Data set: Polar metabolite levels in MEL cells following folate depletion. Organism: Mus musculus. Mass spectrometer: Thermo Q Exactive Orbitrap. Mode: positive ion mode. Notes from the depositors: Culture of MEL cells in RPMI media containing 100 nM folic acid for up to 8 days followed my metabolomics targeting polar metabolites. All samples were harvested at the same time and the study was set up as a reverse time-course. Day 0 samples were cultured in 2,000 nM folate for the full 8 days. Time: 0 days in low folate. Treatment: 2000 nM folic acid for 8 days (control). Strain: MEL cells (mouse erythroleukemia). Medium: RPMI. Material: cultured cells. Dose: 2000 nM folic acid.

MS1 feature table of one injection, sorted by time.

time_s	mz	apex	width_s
477	116.107	7.7e4	44
477	257.153	6.5e4	14
477	102.091	5.2e4	18
478	416.554	1.5e5	14
478	417.209	1.4e5	13
479	832.107	1.1e5	16
479	167.061	9.2e4	53
479	126.055	8.0e4	37
479	177.087	6.9e4	23
479	257.027	5.4e4	9
480	405.570	1.7e5	13
481	218.113	8.2e4	19
481	253.129	5.5e4	14
482	371.113	8.6e4	15
484	366.133	5.7e5	10
484	89.035	3.7e5	19
484	401.114	2.3e5	27
484	161.038	1.0e5	16
484	380.148	7.1e4	10
484	143.040	6.9e4	51
484	166.098	6.0e4	42
485	386.133	9.9e4	12
486	199.180	1.9e5	85
486	274.187	9.2e4	16
486	116.053	8.7e4	62
486	128.954	7.6e4	42
486	362.086	7.5e4	12
488	213.123	5.7e5	71
488	385.129	5.4e5	15
488	324.217	1.1e5	58
488	358.201	7.1e4	59
488	284.135	6.1e4	15
488	266.069	5.8e4	8
491	198.089	4.8e5	12
491	147.022	1.7e5	44
491	264.107	5.2e4	17
492	432.388	5.7e4	60
493	170.129	7.3e5	30
493	249.108	1.3e5	12
494	355.234	7.7e4	19
